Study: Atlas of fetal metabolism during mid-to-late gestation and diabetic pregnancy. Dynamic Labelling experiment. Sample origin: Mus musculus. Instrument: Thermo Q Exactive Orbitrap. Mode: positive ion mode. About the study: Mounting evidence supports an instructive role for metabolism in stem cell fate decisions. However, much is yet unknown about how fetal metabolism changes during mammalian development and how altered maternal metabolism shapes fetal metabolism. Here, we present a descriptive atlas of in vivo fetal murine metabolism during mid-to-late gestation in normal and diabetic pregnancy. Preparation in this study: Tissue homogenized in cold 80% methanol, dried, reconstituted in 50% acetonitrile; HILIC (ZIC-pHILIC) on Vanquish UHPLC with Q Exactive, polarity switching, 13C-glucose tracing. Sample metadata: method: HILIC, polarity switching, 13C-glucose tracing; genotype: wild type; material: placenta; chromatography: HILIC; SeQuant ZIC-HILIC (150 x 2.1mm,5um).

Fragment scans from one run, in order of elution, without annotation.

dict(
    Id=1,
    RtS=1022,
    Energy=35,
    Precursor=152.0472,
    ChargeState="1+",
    peakList=[(58.0659, 13), (59.0737, 21), (83.1142, 6), (100.8535, 6), (104.0209, 6), (105.0776, 7), (152.0473, 100)]
)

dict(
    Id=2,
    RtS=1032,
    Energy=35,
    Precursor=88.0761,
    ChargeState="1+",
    peakList=[(70.0658, 27), (82.8985, 1), (83.0732, 1), (88.0762, 100)]
)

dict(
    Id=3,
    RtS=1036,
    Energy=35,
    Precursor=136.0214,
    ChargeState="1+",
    peakList=[(77.6631, 3), (91.2341, 3), (126.5186, 4), (136.0216, 100)]
)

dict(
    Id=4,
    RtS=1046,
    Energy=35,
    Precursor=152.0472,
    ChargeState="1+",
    peakList=[(58.0659, 17), (59.0736, 15), (152.0472, 100)]
)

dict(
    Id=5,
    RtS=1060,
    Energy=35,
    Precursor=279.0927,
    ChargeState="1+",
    peakList=[(68.0006, 6), (110.9859, 4), (149.0236, 16), (219.0577, 35), (279.0931, 100)]
)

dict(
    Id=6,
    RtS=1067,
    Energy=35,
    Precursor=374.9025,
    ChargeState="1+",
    peakList=[(75.9462, 97), (99.8816, 99), (237.0621, 100), (292.1115, 95)]
)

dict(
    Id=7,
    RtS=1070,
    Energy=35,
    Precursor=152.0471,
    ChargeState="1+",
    peakList=[(55.9795, 6), (58.0658, 17), (59.0737, 17), (92.1142, 6), (152.0475, 100)]
)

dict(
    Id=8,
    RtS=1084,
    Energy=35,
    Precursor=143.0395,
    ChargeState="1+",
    peakList=[(78.9976, 3), (97.0082, 13), (102.0134, 6), (120.0238, 100), (143.0397, 80)]
)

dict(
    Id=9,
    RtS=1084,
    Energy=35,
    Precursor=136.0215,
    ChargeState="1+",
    peakList=[(54.9633, 3), (136.0215, 100)]
)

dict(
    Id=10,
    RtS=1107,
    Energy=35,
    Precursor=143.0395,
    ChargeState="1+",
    peakList=[(97.0082, 12), (102.0131, 6), (103.0180, 2), (120.0238, 100), (143.0396, 85)]
)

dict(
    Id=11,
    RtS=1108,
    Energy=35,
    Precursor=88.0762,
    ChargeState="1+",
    peakList=[(70.0658, 25), (81.9008, 1), (88.0762, 100)]
)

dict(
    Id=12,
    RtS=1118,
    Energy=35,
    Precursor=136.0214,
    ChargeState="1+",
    peakList=[(105.1073, 3), (136.0216, 100)]
)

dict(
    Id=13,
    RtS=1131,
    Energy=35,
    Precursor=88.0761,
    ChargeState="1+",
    peakList=[(70.0658, 19), (88.0762, 100)]
)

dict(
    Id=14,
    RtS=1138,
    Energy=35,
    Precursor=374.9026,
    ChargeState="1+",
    peakList=[(62.8850, 51), (128.9453, 55), (149.0089, 55), (262.2790, 67), (275.0740, 61), (303.8201, 49), (338.8816, 100)]
)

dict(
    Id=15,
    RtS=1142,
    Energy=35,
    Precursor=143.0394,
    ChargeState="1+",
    peakList=[(97.0080, 18), (97.1010, 3), (102.0131, 5), (120.0238, 100), (143.0396, 74)]
)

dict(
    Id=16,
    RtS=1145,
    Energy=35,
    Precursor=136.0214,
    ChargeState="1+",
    peakList=[(50.1733, 3), (54.5108, 3), (68.1498, 3), (71.1494, 3), (103.1867, 3), (113.8351, 3), (136.0215, 100)]
)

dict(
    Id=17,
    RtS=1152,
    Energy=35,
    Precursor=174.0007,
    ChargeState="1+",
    peakList=[(66.8973, 53), (69.9646, 47), (101.9462, 49), (174.0012, 100)]
)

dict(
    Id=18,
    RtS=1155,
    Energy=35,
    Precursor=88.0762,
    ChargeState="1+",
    peakList=[(70.0658, 25), (88.0762, 100)]
)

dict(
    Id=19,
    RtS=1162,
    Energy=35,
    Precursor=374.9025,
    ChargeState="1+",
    peakList=[(65.6616, 44), (74.2004, 47), (126.7157, 41), (132.2907, 42), (138.4723, 45), (160.7326, 49), (163.7560, 42), (170.7432, 43), (245.5047, 43), (338.8835, 100)]
)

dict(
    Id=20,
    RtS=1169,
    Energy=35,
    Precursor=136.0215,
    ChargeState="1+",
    peakList=[(112.0372, 3), (120.0130, 3), (122.0449, 3), (136.0216, 100)]
)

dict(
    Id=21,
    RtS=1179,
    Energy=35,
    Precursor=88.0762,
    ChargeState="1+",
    peakList=[(70.0658, 27), (88.0762, 100)]
)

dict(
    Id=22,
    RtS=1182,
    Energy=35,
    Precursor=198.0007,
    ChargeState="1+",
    peakList=[(126.9778, 10), (152.1070, 27), (163.0859, 12), (174.9852, 81), (198.0008, 100)]
)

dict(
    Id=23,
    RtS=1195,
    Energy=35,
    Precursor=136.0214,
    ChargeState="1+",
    peakList=[(59.9256, 2), (96.8781, 3), (136.0215, 100)]
)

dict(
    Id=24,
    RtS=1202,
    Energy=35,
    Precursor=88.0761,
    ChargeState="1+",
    peakList=[(59.9366, 1), (70.0658, 22), (71.0915, 1), (88.0762, 100)]
)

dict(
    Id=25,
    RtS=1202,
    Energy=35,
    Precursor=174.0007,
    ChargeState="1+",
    peakList=[(56.6620, 19), (85.3337, 20), (136.6032, 27), (169.4369, 27), (174.0009, 100)]
)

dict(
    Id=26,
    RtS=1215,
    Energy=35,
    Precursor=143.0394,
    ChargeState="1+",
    peakList=[(58.0415, 2), (67.0300, 2), (78.9974, 3), (83.0121, 2), (97.0080, 15), (102.0132, 7), (111.9103, 2), (120.0238, 100), (143.0396, 66)]
)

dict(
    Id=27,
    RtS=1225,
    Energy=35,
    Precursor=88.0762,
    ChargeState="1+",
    peakList=[(70.0658, 24), (88.0762, 100)]
)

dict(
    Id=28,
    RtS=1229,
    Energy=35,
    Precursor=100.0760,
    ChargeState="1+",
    peakList=[(55.5293, 3), (58.3396, 3), (87.4015, 3), (97.7928, 3), (100.0761, 100)]
)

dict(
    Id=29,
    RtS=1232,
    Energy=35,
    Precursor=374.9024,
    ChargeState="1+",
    peakList=[(54.2822, 37), (81.2577, 37), (91.2354, 51), (97.1781, 38), (118.3358, 41), (154.4603, 42), (212.7821, 40), (338.8828, 100)]
)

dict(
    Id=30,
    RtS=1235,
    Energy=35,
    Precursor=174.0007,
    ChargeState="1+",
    peakList=[(59.0720, 25), (92.0112, 28), (174.0013, 100)]
)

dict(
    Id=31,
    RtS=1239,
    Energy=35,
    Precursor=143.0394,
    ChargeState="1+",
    peakList=[(97.0080, 16), (99.0780, 2), (102.0130, 5), (120.0238, 100), (143.0395, 65)]
)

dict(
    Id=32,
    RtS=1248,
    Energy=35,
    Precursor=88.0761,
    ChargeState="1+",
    peakList=[(70.0658, 24), (88.0762, 100)]
)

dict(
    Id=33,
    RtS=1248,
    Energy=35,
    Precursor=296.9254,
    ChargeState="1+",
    peakList=[(57.4194, 7), (58.5441, 9), (73.3493, 8), (83.4477, 10), (88.2638, 9), (278.9153, 100), (296.9256, 32)]
)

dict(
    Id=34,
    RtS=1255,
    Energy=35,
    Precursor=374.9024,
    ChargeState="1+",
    peakList=[(62.0196, 65), (69.0427, 70), (278.9173, 74), (338.8806, 100)]
)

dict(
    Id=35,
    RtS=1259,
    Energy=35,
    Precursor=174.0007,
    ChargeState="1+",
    peakList=[(52.9792, 24), (77.0332, 23), (89.0675, 25), (174.0011, 100)]
)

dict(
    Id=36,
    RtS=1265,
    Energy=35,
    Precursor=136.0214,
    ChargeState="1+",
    peakList=[(75.0274, 3), (91.0551, 4), (136.0216, 100)]
)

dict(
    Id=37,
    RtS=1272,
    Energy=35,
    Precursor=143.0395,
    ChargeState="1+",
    peakList=[(97.0081, 16), (102.0131, 8), (120.0238, 100), (143.0397, 85)]
)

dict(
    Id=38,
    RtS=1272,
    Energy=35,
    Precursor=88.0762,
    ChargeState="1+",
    peakList=[(69.0262, 1), (70.0658, 24), (88.0763, 100)]
)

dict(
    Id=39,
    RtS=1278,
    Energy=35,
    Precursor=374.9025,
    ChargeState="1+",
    peakList=[(50.0787, 33), (200.7776, 45), (218.2168, 43), (243.9969, 48), (270.8624, 47), (319.0377, 53), (338.8837, 100)]
)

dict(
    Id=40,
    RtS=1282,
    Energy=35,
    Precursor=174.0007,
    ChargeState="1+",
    peakList=[(61.6318, 18), (61.7707, 18), (68.9217, 18), (76.3448, 23), (82.4916, 21), (83.8981, 23), (107.7424, 18), (151.7681, 20), (174.0014, 100)]
)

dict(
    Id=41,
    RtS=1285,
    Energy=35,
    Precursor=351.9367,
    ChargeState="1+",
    peakList=[(50.2309, 57), (65.9079, 66), (70.7553, 59), (74.0113, 63), (91.2377, 93), (127.3948, 69), (287.2170, 100)]
)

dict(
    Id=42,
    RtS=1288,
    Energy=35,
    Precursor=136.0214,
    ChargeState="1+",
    peakList=[(82.0365, 3), (136.0216, 100)]
)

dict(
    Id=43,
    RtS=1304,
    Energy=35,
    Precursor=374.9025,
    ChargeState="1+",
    peakList=[(67.4644, 34), (67.5744, 34), (71.5686, 34), (72.8336, 36), (100.2026, 36), (146.0449, 39), (205.5070, 43), (219.6205, 39), (222.4042, 42), (338.8843, 100)]
)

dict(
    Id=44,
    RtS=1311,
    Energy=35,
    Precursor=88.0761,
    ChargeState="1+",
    peakList=[(69.2680, 2), (70.0658, 26), (88.0762, 100)]
)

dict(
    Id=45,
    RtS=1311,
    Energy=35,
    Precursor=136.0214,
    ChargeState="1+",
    peakList=[(63.8837, 3), (101.9029, 3), (136.0215, 100)]
)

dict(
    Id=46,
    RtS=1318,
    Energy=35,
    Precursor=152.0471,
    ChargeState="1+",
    peakList=[(58.0658, 10), (59.0737, 9), (77.6605, 6), (80.4958, 6), (107.4966, 7), (146.4217, 6), (152.0471, 100)]
)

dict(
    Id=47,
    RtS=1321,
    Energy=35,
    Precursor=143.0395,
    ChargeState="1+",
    peakList=[(97.0079, 17), (102.0131, 10), (120.0238, 100), (143.0395, 97)]
)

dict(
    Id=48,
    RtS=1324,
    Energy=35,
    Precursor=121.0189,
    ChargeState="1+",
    peakList=[(67.0550, 30), (80.0504, 31), (81.0705, 100), (95.0863, 36), (113.1177, 35)]
)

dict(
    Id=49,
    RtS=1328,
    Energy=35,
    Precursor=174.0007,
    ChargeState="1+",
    peakList=[(83.3655, 24), (86.8723, 22), (97.2893, 23), (100.6755, 26), (116.3700, 25), (167.1665, 24), (174.0013, 100)]
)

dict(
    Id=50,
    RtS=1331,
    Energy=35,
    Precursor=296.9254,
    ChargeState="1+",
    peakList=[(72.4922, 8), (81.1759, 8), (91.2362, 11), (97.8809, 8), (109.8371, 8), (140.7228, 8), (278.9150, 100), (296.9271, 29)]
)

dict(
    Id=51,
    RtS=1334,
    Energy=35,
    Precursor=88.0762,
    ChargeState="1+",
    peakList=[(56.9366, 1), (70.0658, 24), (88.0762, 100)]
)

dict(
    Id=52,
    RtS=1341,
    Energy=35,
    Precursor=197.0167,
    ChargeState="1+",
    peakList=[(120.9384, 9), (169.1186, 8), (174.0009, 100), (174.9850, 83), (192.0118, 10), (197.0172, 62)]
)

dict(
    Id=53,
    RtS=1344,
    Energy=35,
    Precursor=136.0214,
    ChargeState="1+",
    peakList=[(50.9006, 2), (136.0215, 100)]
)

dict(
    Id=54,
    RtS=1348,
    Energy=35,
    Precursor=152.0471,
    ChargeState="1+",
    peakList=[(58.0656, 10), (59.0737, 17), (120.0527, 8), (136.1606, 8), (152.0471, 100)]
)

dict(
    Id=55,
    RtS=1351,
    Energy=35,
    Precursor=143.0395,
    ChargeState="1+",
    peakList=[(78.9976, 3), (97.0080, 10), (102.0132, 7), (120.0238, 100), (143.0396, 67)]
)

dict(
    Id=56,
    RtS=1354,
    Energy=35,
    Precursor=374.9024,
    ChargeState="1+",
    peakList=[(57.4276, 54), (60.4058, 53), (60.4724, 55), (62.6355, 58), (70.4675, 56), (73.6009, 58), (89.2545, 59), (91.2347, 63), (148.9488, 60), (338.8815, 100)]
)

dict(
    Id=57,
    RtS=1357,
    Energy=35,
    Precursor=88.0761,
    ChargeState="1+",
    peakList=[(65.9481, 2), (70.0658, 24), (88.0762, 100)]
)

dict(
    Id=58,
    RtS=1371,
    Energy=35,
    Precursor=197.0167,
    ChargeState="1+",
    peakList=[(54.5249, 10), (68.2328, 10), (68.4936, 10), (79.6268, 9), (110.2971, 10), (117.2054, 12), (174.0011, 100), (174.9851, 78), (179.3570, 12), (197.0174, 51)]
)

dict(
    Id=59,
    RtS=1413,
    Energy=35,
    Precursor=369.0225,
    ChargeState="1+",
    peakList=[(137.9059, 6), (154.0778, 54), (196.9344, 9), (214.9450, 18), (232.9562, 8), (255.9722, 15), (274.9807, 14), (316.0075, 10), (324.3261, 17), (369.0233, 100)]
)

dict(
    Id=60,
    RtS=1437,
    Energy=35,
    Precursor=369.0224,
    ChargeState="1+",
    peakList=[(137.9055, 9), (154.0776, 51), (196.9337, 10), (214.9450, 14), (232.9546, 9), (255.9709, 11), (274.9818, 13), (313.9924, 6), (316.0075, 11), (369.0233, 100)]
)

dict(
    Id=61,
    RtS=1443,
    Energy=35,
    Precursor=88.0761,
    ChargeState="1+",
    peakList=[(52.2079, 1), (60.5139, 1), (69.1411, 1), (70.0658, 25), (75.5042, 1), (88.0762, 100)]
)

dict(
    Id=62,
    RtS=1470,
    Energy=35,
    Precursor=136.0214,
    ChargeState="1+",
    peakList=[(70.0376, 3), (70.0671, 3), (95.0913, 3), (136.0215, 100)]
)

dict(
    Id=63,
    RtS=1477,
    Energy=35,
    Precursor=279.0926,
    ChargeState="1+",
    peakList=[(115.0298, 3), (149.0232, 21), (219.0566, 31), (279.0932, 100)]
)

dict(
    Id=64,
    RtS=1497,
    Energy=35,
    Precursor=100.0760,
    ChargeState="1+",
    peakList=[(71.1038, 3), (83.0858, 3), (89.0192, 3), (100.0761, 100)]
)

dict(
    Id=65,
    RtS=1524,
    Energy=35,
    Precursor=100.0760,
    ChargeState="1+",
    peakList=[(65.5058, 2), (69.8302, 3), (72.0449, 3), (80.4980, 3), (88.5627, 3), (100.0761, 100)]
)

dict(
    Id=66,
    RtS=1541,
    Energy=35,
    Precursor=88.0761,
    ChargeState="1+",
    peakList=[(70.0657, 26), (85.0646, 1), (85.0702, 2), (88.0761, 100)]
)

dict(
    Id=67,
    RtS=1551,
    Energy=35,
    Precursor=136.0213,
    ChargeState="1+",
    peakList=[(136.0215, 100), (136.0617, 21), (136.0737, 4), (136.1122, 5)]
)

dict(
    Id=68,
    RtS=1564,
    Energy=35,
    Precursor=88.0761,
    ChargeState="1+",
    peakList=[(70.0659, 28), (88.0762, 100)]
)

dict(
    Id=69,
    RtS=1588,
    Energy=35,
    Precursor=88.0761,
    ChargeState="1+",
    peakList=[(70.0658, 24), (88.0762, 100)]
)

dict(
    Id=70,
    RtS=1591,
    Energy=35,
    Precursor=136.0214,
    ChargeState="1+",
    peakList=[(63.0141, 3), (109.0106, 4), (136.0217, 100)]
)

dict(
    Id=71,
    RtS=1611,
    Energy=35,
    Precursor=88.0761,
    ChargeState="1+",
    peakList=[(52.0650, 1), (70.0658, 22), (79.0296, 1), (88.0762, 100)]
)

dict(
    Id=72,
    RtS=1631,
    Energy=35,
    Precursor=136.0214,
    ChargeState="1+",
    peakList=[(55.9189, 3), (131.8808, 3), (136.0216, 100)]
)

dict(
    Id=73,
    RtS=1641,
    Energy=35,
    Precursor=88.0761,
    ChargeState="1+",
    peakList=[(65.9873, 1), (70.0658, 26), (88.0762, 100)]
)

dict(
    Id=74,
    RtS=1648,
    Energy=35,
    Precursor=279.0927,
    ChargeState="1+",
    peakList=[(128.9878, 5), (149.0235, 21), (219.0567, 32), (244.2333, 5), (279.0932, 100)]
)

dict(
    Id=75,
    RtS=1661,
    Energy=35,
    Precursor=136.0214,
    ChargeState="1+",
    peakList=[(91.0550, 3), (136.0215, 100)]
)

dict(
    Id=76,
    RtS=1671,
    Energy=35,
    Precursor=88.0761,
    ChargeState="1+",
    peakList=[(50.0709, 1), (51.9582, 1), (70.0658, 26), (88.0762, 100)]
)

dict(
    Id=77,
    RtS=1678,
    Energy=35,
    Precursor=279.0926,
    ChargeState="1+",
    peakList=[(69.0718, 4), (91.9166, 4), (111.0525, 4), (149.0232, 24), (219.0564, 32), (265.9954, 5), (279.0929, 100)]
)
